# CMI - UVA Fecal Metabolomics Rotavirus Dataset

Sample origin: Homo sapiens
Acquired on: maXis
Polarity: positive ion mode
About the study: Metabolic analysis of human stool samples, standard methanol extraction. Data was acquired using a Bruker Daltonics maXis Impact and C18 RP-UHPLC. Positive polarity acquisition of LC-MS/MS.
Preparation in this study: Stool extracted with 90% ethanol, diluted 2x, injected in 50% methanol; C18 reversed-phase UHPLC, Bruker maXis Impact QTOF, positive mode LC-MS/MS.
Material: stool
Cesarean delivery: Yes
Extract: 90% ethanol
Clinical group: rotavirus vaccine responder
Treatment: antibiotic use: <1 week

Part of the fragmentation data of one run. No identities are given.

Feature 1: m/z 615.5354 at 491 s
615.5392, 1000 / 355.0098, 67 / 243.1277, 75 / 223.0560, 104 / 190.9050, 75 / 149.1343, 66 / 147.1185, 56 / 143.0903, 61 / 128.1474, 61 / 100.0832, 58

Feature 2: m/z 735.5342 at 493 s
409.2822, 417 / 233.1772, 502 / 175.1334, 572 / 166.1277, 310 / 137.1062, 398 / 117.0917, 996 / 115.0738, 646 / 108.0859, 1000 / 101.0952, 358 / 99.0815, 424

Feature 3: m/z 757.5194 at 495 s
757.5186, 1000 / 679.4664, 48 / 505.3347, 35 / 447.2863, 33 / 371.2385, 40 / 186.1247, 61 / 184.0730, 133 / 181.0255, 32 / 175.1360, 43 / 117.0901, 47

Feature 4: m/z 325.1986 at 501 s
325.2020, 881 / 279.9003, 268 / 261.9004, 1000 / 260.1737, 206 / 243.8925, 407 / 233.8960, 218 / 228.8889, 309 / 210.8846, 243 / 185.9994, 202 / 115.9641, 304

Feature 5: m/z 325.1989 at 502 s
325.2028, 1000 / 279.9066, 361 / 263.8890, 217 / 261.8945, 246 / 258.8831, 201 / 251.9104, 158 / 233.8994, 233 / 218.0844, 128 / 117.9609, 120 / 116.9704, 195

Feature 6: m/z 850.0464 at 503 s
850.0466, 133 / 847.5979, 95 / 809.0331, 140 / 808.9831, 153 / 807.9948, 1000 / 697.4578, 96 / 675.9841, 191 / 339.9398, 89 / 245.9360, 193 / 123.0348, 93

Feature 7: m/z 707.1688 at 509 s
707.1694, 1000 / 375.0848, 127 / 365.1405, 440 / 357.0659, 147 / 341.0358, 105 / 337.1078, 141 / 225.0566, 203 / 163.0773, 129 / 108.0870, 167 / 101.0999, 105

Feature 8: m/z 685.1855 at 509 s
430.0874, 448 / 429.0927, 463 / 359.0302, 383 / 355.0687, 1000 / 299.0615, 393 / 285.0122, 806 / 225.0478, 463 / 223.0644, 816 / 149.0470, 348 / 147.0691, 453

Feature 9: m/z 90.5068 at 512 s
88.5053, 958 / 88.0052, 1000

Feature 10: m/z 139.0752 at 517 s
139.0747, 1000 / 104.0140, 124

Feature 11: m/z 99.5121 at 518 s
98.0088, 58 / 97.0091, 1000 / 89.9467, 49 / 89.0038, 51 / 88.0050, 691 / 84.9463, 49 / 83.9954, 153 / 78.9988, 325

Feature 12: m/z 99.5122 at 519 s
98.0072, 542 / 97.0631, 26 / 97.0101, 1000 / 93.0008, 97 / 89.0017, 303 / 88.0046, 486 / 85.9993, 61 / 84.9448, 85 / 82.0663, 62 / 78.9982, 90
